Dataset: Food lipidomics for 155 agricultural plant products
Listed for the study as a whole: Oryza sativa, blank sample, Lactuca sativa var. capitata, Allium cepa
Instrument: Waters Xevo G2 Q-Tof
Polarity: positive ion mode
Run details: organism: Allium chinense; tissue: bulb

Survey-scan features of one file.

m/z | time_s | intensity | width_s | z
928.828 | 533 | 3.7e2 | 2 | -
167.031 | 533 | 3.1e2 | 4 | -
139.124 | 533 | 3.0e2 | 1 | -
1089.838 | 533 | 2.9e2 | 3 | -
169.136 | 533 | 7.9e2 | 3 | -
1040.014 | 533 | 4.1e2 | 3 | -
1217.389 | 533 | 4.0e2 | 3 | -
1278.321 | 533 | 3.9e2 | 3 | -
1087.825 | 533 | 3.2e2 | 3 | -
932.887 | 533 | 2.9e2 | 2 | -
1217.348 | 533 | 4.4e2 | 2 | -
171.134 | 533 | 4.3e2 | 2 | -
1218.368 | 534 | 6.6e2 | 2 | -
893.833 | 534 | 4.2e2 | 2 | -
697.474 | 534 | 2.9e2 | 4 | -
190.957 | 534 | 9.7e2 | 6 | -
880.830 | 534 | 5.6e2 | 1 | -
714.504 | 534 | 4.2e2 | 2 | -
892.812 | 534 | 3.5e2 | 3 | -
864.790 | 534 | 6.7e2 | 3 | -
199.172 | 534 | 3.9e2 | 2 | -
824.771 | 534 | 5.1e2 | 3 | -
782.552 | 535 | 6.9e2 | 1 | -
279.157 | 535 | 5.5e2 | 2 | -
125.107 | 535 | 4.5e2 | 3 | -
916.820 | 535 | 4.3e2 | 4 | -
139.121 | 535 | 3.8e2 | 7 | -
206.153 | 535 | 3.0e2 | 2 | -
914.809 | 536 | 8.9e2 | 5 | -
946.866 | 536 | 4.8e2 | 2 | -
795.735 | 536 | 3.8e2 | 1 | -
888.808 | 536 | 3.3e2 | 3 | -
1087.840 | 536 | 3.2e2 | 3 | -
944.846 | 536 | 9.2e2 | 1 | -
183.149 | 536 | 5.2e2 | 8 | -
301.214 | 536 | 4.9e2 | 5 | -
920.885 | 536 | 4.0e2 | 2 | -
1089.826 | 537 | 4.4e2 | 3 | -
690.500 | 537 | 8.6e2 | 3 | 1
392.288 | 537 | 4.7e2 | 4 | -
881.768 | 537 | 4.2e2 | 3 | -
866.811 | 537 | 3.4e2 | 2 | -
1000.962 | 537 | 6.3e2 | 3 | -
783.590 | 537 | 3.4e2 | 2 | -
125.102 | 537 | 3.3e2 | 1 | -
947.834 | 537 | 3.1e2 | 2 | -
879.815 | 537 | 8.5e2 | 1 | -
190.953 | 537 | 8.3e2 | 2 | -
1039.970 | 537 | 4.3e2 | 2 | -
156.113 | 537 | 3.1e2 | 2 | -
878.814 | 538 | 9.1e2 | 2 | -
1040.989 | 538 | 4.5e2 | 1 | -
128.110 | 538 | 4.2e2 | 2 | -
930.849 | 538 | 8.5e2 | 3 | -
427.377 | 538 | 6.9e2 | 3 | -
199.166 | 538 | 3.2e2 | 2 | -
839.780 | 538 | 5.8e2 | 8 | -
916.837 | 538 | 4.7e2 | 3 | -
207.161 | 538 | 4.4e2 | 2 | -
919.831 | 538 | 2.9e2 | 1 | 1
111.095 | 538 | 7.2e2 | 2 | -
865.793 | 538 | 3.3e2 | 3 | -
907.783 | 538 | 3.1e2 | 3 | -
156.136 | 538 | 2.8e2 | 2 | -
871.585 | 539 | 6.2e2 | 5 | -
907.777 | 539 | 5.3e2 | 4 | -
716.520 | 539 | 4.1e2 | 1 | -
905.821 | 539 | 6.0e2 | 3 | -
167.029 | 539 | 5.7e2 | 1 | -
944.890 | 539 | 5.0e2 | 2 | -
1041.005 | 539 | 4.2e2 | 1 | -
149.018 | 539 | 4.1e2 | 3 | -
824.763 | 539 | 3.6e2 | 2 | 1
129.103 | 539 | 7.6e2 | 1 | -
906.836 | 539 | 5.4e2 | 1 | -
1018.903 | 539 | 4.2e2 | 3 | -
155.116 | 539 | 2.9e2 | 4 | -
427.369 | 540 | 5.2e2 | 3 | -
279.159 | 540 | 5.2e2 | 7 | -
881.744 | 540 | 4.3e2 | 3 | -
878.831 | 540 | 4.1e2 | 2 | -
125.109 | 540 | 3.4e2 | 3 | -
972.859 | 540 | 2.9e2 | 5 | -
864.806 | 540 | 6.8e2 | 4 | -
301.218 | 540 | 4.6e2 | 3 | -
972.880 | 540 | 3.4e2 | 2 | -
917.863 | 540 | 6.4e2 | 2 | -
998.943 | 541 | 9.8e2 | 1 | -
945.861 | 541 | 5.0e2 | 1 | -
128.106 | 541 | 3.5e2 | 5 | -
198.161 | 541 | 3.2e2 | 2 | -
851.789 | 541 | 4.5e2 | 2 | 1
917.794 | 541 | 4.3e2 | 2 | -
944.835 | 541 | 8.2e2 | 4 | -
158.152 | 541 | 5.9e2 | 1 | -
838.753 | 542 | 8.4e2 | 3 | -
151.127 | 542 | 5.1e2 | 2 | -
409.385 | 542 | 4.6e2 | 2 | -
931.849 | 542 | 3.7e2 | 2 | -
149.025 | 542 | 6.4e2 | 7 | -
